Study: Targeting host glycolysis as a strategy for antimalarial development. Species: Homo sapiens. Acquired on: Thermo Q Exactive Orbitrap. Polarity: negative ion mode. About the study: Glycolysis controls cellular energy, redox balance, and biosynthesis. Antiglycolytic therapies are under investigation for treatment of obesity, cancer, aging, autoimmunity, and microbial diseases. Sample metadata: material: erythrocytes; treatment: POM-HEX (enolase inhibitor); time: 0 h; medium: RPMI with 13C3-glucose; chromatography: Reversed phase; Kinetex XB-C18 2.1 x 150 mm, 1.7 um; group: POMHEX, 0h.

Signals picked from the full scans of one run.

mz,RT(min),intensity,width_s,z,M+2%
132.922,1.41,7.2e4,8,-,-
276.937,1.41,5.4e4,9,-,-
256.991,1.41,4.6e4,6,-,-
162.964,1.41,4.4e4,6,-,-
260.963,1.41,4.3e4,8,-,-
134.924,1.41,2.4e4,6,-,-
210.061,1.41,2.4e4,10,-,-
318.974,1.41,2.2e4,9,-,-
227.002,1.41,2.1e4,5,-,-
154.915,1.41,2.1e4,7,-,-
118.979,1.41,2.0e4,9,-,-
254.997,1.41,1.9e4,6,-,-
214.918,1.43,2.3e4,8,-,-
262.921,1.43,1.7e4,4,-,-
172.993,1.44,1.6e5,6,1,-
135.030,1.44,5.7e4,12,-,-
376.987,1.44,2.7e4,15,-,-
164.961,1.44,2.2e4,5,-,-
210.931,1.44,2.1e4,7,-,-
180.050,1.44,1.5e4,57,-,-
201.025,1.45,8.2e6,10,1,14
78.984,1.45,3.6e6,5,-,-
94.979,1.45,2.1e6,5,-,-
187.009,1.45,1.4e6,8,1,14
159.014,1.45,9.2e5,9,1,11
176.980,1.45,2.4e5,6,-,-
343.037,1.45,2.2e5,7,1,27
188.009,1.45,1.5e5,7,1,-
236.992,1.45,1.5e5,16,1,-
178.959,1.45,1.4e5,7,1,11
301.027,1.45,1.3e5,8,1,38
144.998,1.45,1.2e5,7,-,-
117.003,1.45,1.0e5,15,-,-
238.981,1.45,9.5e4,7,-,-
329.022,1.45,6.3e4,7,1,34
157.035,1.45,4.6e4,13,-,-
287.011,1.45,3.9e4,7,-,-
335.975,1.45,2.7e4,15,-,-
441.014,1.45,2.5e4,6,-,-
425.040,1.45,2.4e4,4,-,-
224.965,1.45,2.4e4,4,-,-
146.996,1.45,2.2e4,5,-,-
220.970,1.45,2.0e4,4,-,-
281.091,1.45,2.0e4,7,-,-
334.977,1.45,1.9e4,6,-,-
164.943,1.45,1.8e4,4,-,-
184.009,1.45,1.8e4,17,-,-
383.030,1.45,1.7e4,7,-,-
230.088,1.45,1.6e4,4,-,-
158.938,1.46,3.4e5,12,-,-
160.934,1.46,1.5e5,12,-,-
160.015,1.46,1.1e5,9,-,-
159.938,1.46,7.3e4,12,-,-
118.925,1.46,5.0e4,16,-,-
134.969,1.46,4.5e4,6,-,-
222.976,1.46,3.6e4,9,-,-
377.985,1.46,3.0e4,8,-,-
174.933,1.46,2.8e4,16,-,-
320.972,1.46,2.7e4,8,-,-
213.908,1.46,2.6e4,57,-,-
259.016,1.46,2.5e4,7,-,-
184.985,1.46,2.5e4,9,-,-
150.888,1.46,2.5e4,7,-,-
160.060,1.46,2.0e4,5,-,-
161.935,1.46,1.9e4,7,-,-
74.992,1.46,1.8e4,14,-,-
317.004,1.46,1.8e4,19,-,-
258.940,1.46,1.7e4,12,-,-
206.981,1.49,8.3e4,9,-,-
214.859,1.49,2.2e4,7,-,-
179.882,1.49,1.5e4,4,-,-
208.979,1.49,1.3e4,4,-,-
78.984,1.50,7.4e6,2,1,5
216.853,1.50,1.9e5,8,-,-
174.001,1.50,6.5e4,9,-,-
217.853,1.50,5.0e4,7,-,-
135.970,1.50,3.1e4,7,-,-
118.991,1.50,2.3e4,7,-,-
196.954,1.50,2.2e4,5,-,-
124.990,1.50,1.9e4,3,-,-
134.951,1.50,1.8e4,9,-,-
116.923,1.50,1.7e4,22,-,-
198.931,1.50,1.6e4,6,-,-
116.924,1.50,1.4e4,4,-,-
63.961,1.51,2.8e6,5,-,-
178.910,1.51,7.5e5,4,-,-
96.959,1.51,4.2e5,4,-,-
220.997,1.51,3.4e5,8,1,17
79.956,1.51,2.4e5,4,-,-
80.964,1.51,1.5e5,4,-,-
65.957,1.51,1.4e5,6,-,-
109.990,1.51,1.1e5,4,-,-
240.969,1.51,1.1e5,5,-,-
93.971,1.51,1.1e5,5,-,-
180.960,1.51,1.0e5,4,-,-
179.910,1.51,8.9e4,4,-,-
163.887,1.51,7.8e4,4,-,-
125.961,1.51,7.6e4,4,-,-
119.975,1.51,6.6e4,5,-,-
196.934,1.51,6.3e4,10,-,-
